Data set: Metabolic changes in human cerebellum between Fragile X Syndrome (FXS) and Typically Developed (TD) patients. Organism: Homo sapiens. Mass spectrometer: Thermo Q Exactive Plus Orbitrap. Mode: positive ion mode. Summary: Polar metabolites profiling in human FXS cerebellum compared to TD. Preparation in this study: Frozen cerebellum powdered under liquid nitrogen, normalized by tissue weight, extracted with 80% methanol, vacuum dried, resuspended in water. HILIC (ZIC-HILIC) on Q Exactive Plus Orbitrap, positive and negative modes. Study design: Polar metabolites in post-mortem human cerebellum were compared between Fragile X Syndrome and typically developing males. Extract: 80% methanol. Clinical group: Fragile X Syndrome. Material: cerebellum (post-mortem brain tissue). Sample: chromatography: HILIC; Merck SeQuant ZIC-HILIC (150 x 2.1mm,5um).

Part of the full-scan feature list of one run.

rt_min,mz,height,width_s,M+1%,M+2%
2.69,610.184,3.1e4,111,-,-
2.71,142.142,3.0e4,18,-,-
2.74,171.142,2.8e4,124,-,-
2.74,242.175,2.7e4,34,-,-
2.74,211.200,2.6e4,31,-,-
2.74,107.967,2.2e4,16,-,-
2.74,133.101,2.1e4,20,-,-
2.74,200.165,2.1e4,19,-,-
2.74,119.126,2.0e4,13,-,-
2.74,181.122,1.8e4,10,-,-
2.76,171.186,1.1e5,34,-,-
2.76,260.186,9.5e4,41,-,-
2.76,296.122,5.5e4,22,-,-
2.76,88.073,4.1e4,132,-,-
2.76,306.202,3.7e4,44,-,-
2.76,75.094,2.8e4,31,-,-
2.76,164.067,2.8e4,42,-,-
2.76,208.133,2.6e4,23,-,-
2.76,334.172,2.5e4,23,-,-
2.76,180.159,2.1e4,10,-,-
2.79,182.009,2.8e4,60,-,-
2.79,139.087,2.5e4,16,-,-
2.79,206.083,2.5e4,12,-,-
2.79,159.157,2.3e4,10,-,-
2.79,216.123,2.2e4,31,-,-
2.81,124.087,5.1e4,31,-,-
2.81,156.158,3.4e4,44,-,-
2.81,136.112,3.2e4,113,-,-
2.81,101.079,2.7e4,9,-,-
2.81,141.983,2.2e4,23,-,-
2.81,110.097,2.0e4,9,-,-
2.84,74.099,4.1e4,26,-,-
2.84,165.139,2.4e4,10,-,-
2.84,162.907,2.0e4,9,-,-
2.84,796.737,1.9e4,13,-,-
2.86,169.170,3.5e4,85,-,-
2.86,186.185,3.2e4,105,-,-
2.86,149.060,2.6e4,23,-,-
2.86,193.122,2.6e4,18,-,-
2.86,838.784,2.5e4,22,-,-
